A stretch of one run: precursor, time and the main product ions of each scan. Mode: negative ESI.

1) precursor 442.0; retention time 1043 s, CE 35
+++, > 30 % | 162.3, 164.3, 184.2, 268.4, 317.3, 319.7, 337.4, 377.4, 401.4, 423.2

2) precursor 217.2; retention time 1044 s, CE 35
+++, > 30 % | 110.4, 128.3, 152.3, 156.3, 157.1, 170.5, 176.3, 188.4, 189.7, 196.5

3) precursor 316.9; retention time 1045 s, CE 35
++, 10–30 % | 154.2
+++, > 30 % | 164.8, 172.3, 190.4, 212.4, 214.4, 232.5, 248.3, 256.3, 276.4

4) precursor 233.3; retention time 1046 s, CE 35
++, 10–30 % | 110.6, 118.3, 160.3, 164.2, 186.4, 187.1, 192.3, 212.1, 233.3
+++, > 30 % | 214.4

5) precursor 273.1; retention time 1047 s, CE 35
+++, > 30 % | 168.6, 170.3, 188.3, 204.4, 208.3, 212.4, 226.4, 228.5, 232.6, 252.5

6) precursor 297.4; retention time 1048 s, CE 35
++, 10–30 % | 155.8, 278.4
+++, > 30 % | 155.2, 216.3, 232.1, 233.2, 236.3, 256.7, 276.5, 297.3

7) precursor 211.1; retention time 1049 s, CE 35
++, 10–30 % | 116.2, 154.3, 155.8, 167.2, 171.1, 192.0
+++, > 30 % | 166.2, 170.3, 172.5, 190.5

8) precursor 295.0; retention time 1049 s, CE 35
+, ≤ 10 % | 142.2
++, 10–30 % | 192.1, 198.3, 206.5, 210.3, 234.6, 266.2
+++, > 30 % | 254.5, 274.4, 276.3

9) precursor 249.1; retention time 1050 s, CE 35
++, 10–30 % | 160.4, 163.9, 164.4, 188.4, 230.6
+++, > 30 % | 180.4, 204.6, 208.5, 220.5, 228.4

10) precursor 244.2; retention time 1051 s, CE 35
++, 10–30 % | 155.3, 182.2, 185.5, 195.3, 199.5, 216.0
+++, > 30 % | 183.6, 197.5, 223.3, 244.1

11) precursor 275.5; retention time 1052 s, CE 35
+, ≤ 10 % | 160.2, 191.4, 215.5, 231.1
++, 10–30 % | 166.7, 235.2, 247.4, 255.3
+++, > 30 % | 171.4, 275.3

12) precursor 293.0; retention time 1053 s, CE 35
+, ≤ 10 % | 158.4, 180.3, 200.4, 208.7, 224.4, 248.2, 272.3, 275.2
++, 10–30 % | 232.3
+++, > 30 % | 274.3

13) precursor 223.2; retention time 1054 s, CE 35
+++, > 30 % | 116.3, 120.3, 138.2, 154.5, 155.3, 158.2, 178.4, 182.3, 202.3, 203.0

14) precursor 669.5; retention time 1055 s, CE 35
+++, > 30 % | 148.3, 318.4, 328.6, 338.2, 382.7, 403.4, 413.7, 468.3, 649.7, 669.6

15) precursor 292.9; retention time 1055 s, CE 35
+, ≤ 10 % | 158.3, 180.2, 181.0, 208.5
++, 10–30 % | 228.4, 232.3, 248.1, 252.4
+++, > 30 % | 272.3, 274.3

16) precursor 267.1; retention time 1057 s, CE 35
++, 10–30 % | 180.4
+++, > 30 % | 162.4, 178.2, 182.4, 198.3, 206.4, 222.5, 226.3, 238.4, 246.3

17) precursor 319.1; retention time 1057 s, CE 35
++, 10–30 % | 144.2, 145.4, 146.4, 204.4, 232.3, 246.2, 258.3
+++, > 30 % | 214.4, 278.2, 298.3

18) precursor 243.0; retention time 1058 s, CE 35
++, 10–30 % | 180.4, 198.3, 202.4, 243.3
+++, > 30 % | 116.1, 128.5, 130.0, 174.2, 182.2, 222.3

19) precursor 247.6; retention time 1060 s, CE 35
+, ≤ 10 % | 123.2, 129.2, 163.2, 171.3, 199.5, 207.3, 219.5
++, 10–30 % | 200.5, 201.5
+++, > 30 % | 247.4

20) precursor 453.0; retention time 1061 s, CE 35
++, 10–30 % | 116.3, 306.4, 372.2
+++, > 30 % | 240.3, 328.4, 332.4, 344.4, 392.4, 412.4, 432.4

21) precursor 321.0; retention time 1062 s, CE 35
++, 10–30 % | 176.6, 216.4, 236.2, 280.2
+++, > 30 % | 147.5, 196.5, 232.4, 240.2, 254.5, 300.5

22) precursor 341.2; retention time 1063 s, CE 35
++, 10–30 % | 188.4, 230.5, 260.3, 276.5, 280.4
+++, > 30 % | 216.4, 236.4, 256.2, 300.4, 320.4

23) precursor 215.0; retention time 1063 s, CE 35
+, ≤ 10 % | 154.1
++, 10–30 % | 112.4, 128.5, 157.7, 159.2, 196.4
+++, > 30 % | 155.5, 156.3

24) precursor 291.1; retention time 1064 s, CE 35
++, 10–30 % | 182.4, 208.2, 210.4, 230.3, 270.4, 291.2
+++, > 30 % | 180.4, 186.2, 206.3, 250.5

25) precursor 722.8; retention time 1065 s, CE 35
+++, > 30 % | 352.4, 398.4, 414.5, 450.7, 498.4, 518.4, 538.5, 558.5, 702.6, 722.7

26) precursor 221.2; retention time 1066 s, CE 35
++, 10–30 % | 112.2, 174.4
+++, > 30 % | 136.2, 154.3, 156.4, 160.4, 176.4, 180.2, 192.2, 200.4

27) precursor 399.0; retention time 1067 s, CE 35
++, 10–30 % | 274.4, 298.3, 316.3, 334.5, 380.4
+++, > 30 % | 314.5, 318.4, 338.5, 358.4, 378.5

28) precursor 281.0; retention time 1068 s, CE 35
++, 10–30 % | 152.3, 176.4, 182.3, 212.2
+++, > 30 % | 196.4, 216.1, 220.5, 234.3, 240.1, 260.3

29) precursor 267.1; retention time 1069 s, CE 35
++, 10–30 % | 134.4, 162.2, 178.3, 202.4, 226.1
+++, > 30 % | 151.0, 206.3, 226.6, 238.4, 246.4

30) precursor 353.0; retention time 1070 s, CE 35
++, 10–30 % | 155.9, 176.4, 204.5, 228.4, 284.6, 308.3
+++, > 30 % | 154.4, 248.4, 312.2, 332.5

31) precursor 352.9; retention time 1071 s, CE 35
++, 10–30 % | 220.3, 246.4, 249.7
+++, > 30 % | 178.5, 228.2, 248.4, 308.3, 312.4, 332.4, 334.4

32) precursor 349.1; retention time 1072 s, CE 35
+++, > 30 % | 204.2, 224.3, 226.2, 244.4, 248.4, 264.4, 288.4, 302.6, 308.4, 328.5

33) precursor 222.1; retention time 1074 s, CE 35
+, ≤ 10 % | 163.4, 178.9, 193.4
++, 10–30 % | 117.0, 123.3, 177.8, 181.3, 201.4
+++, > 30 % | 185.4, 222.0

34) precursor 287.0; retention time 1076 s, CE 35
+, ≤ 10 % | 202.2, 224.6, 240.7, 247.4, 266.3
++, 10–30 % | 112.3, 182.4, 226.3
+++, > 30 % | 132.4, 232.3

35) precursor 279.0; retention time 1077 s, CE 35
+, ≤ 10 % | 174.2, 260.0
++, 10–30 % | 180.1, 198.4, 214.3, 218.2, 250.5, 258.5
+++, > 30 % | 232.4, 238.4

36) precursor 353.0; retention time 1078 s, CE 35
++, 10–30 % | 208.4, 220.3, 228.4, 272.4, 292.3
+++, > 30 % | 248.4, 304.5, 312.5, 332.5, 334.4

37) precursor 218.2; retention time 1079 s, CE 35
+, ≤ 10 % | 172.5
++, 10–30 % | 155.4
+++, > 30 % | 171.4

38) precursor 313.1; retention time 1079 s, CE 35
++, 10–30 % | 208.1, 244.2, 252.5
+++, > 30 % | 138.3, 204.3, 228.4, 272.4, 276.2, 292.3, 294.2

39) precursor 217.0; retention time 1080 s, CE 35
++, 10–30 % | 112.2, 132.3, 166.4, 172.3, 188.5
+++, > 30 % | 152.4, 156.4, 176.4, 196.2, 198.5

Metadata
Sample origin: Mus musculus
Acquired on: ABI Sciex 5500 QTrap
Run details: method: EMS with IDA, negative mode, C18; material: embryonic eye lens; time: embryonic day 18.5; genotype: Gpx4 knockout; sample source: Eye lens tissue; chromatography: Reversed phase; Thermo Accucore C18 (100 x 4.6mm, 2um)
Dataset: Deficiency in glutathione peroxidase 4 (GPX4) results in abnormal lens development and newborn cataract
